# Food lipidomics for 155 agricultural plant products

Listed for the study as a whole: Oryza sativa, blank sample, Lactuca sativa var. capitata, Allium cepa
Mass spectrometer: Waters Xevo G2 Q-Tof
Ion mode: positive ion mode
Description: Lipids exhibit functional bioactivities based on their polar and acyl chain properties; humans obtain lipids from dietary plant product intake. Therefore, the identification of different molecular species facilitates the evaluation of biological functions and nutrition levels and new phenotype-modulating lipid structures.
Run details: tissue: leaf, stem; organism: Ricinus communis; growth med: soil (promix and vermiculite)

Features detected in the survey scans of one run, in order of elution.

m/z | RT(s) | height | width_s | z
147.9318 | 425 | 1.0e3 | 15 | -
688.6175 | 425 | 7.3e2 | 2 | -
689.6359 | 425 | 4.7e2 | 2 | -
612.4939 | 425 | 4.1e2 | 5 | -
580.4484 | 425 | 3.1e2 | 1 | -
813.6676 | 425 | 1.5e3 | 2 | -
169.1322 | 425 | 9.3e2 | 7 | -
722.6500 | 425 | 8.5e2 | 3 | -
709.6961 | 425 | 5.0e2 | 2 | 1
125.1080 | 425 | 4.6e2 | 3 | -
165.0684 | 425 | 4.0e2 | 3 | -
842.7593 | 425 | 3.4e2 | 4 | -
783.7037 | 426 | 1.2e3 | 4 | 1
690.5109 | 426 | 1.0e3 | 18 | 1
781.6094 | 426 | 8.3e2 | 1 | -
717.6892 | 426 | 7.7e2 | 2 | -
795.6330 | 426 | 5.2e2 | 1 | -
784.7205 | 426 | 5.0e2 | 3 | -
1016.7767 | 426 | 4.6e2 | 2 | -
335.2540 | 426 | 4.0e2 | 8 | -
873.5722 | 426 | 1.3e3 | 9 | -
427.3846 | 426 | 5.4e2 | 10 | -
197.0831 | 426 | 4.8e2 | 4 | -
139.1229 | 426 | 4.3e2 | 5 | -
788.4688 | 426 | 4.3e2 | 6 | -
1462.9762 | 426 | 4.0e2 | 3 | -
746.6699 | 426 | 3.0e2 | 3 | -
413.3705 | 426 | 2.9e2 | 3 | -
807.5505 | 426 | 1.1e3 | 2 | -
893.5364 | 426 | 1.0e3 | 6 | -
1012.8207 | 426 | 8.4e2 | 3 | -
853.6821 | 426 | 7.7e2 | 3 | -
807.6894 | 426 | 6.0e2 | 2 | -
688.4926 | 426 | 5.3e2 | 5 | -
553.4377 | 426 | 4.4e2 | 4 | -
889.7603 | 426 | 4.1e2 | 3 | -
888.7253 | 426 | 3.8e2 | 5 | -
681.6373 | 426 | 3.8e2 | 3 | -
199.1696 | 426 | 3.7e2 | 8 | -
1469.0376 | 426 | 1.2e3 | 2 | -
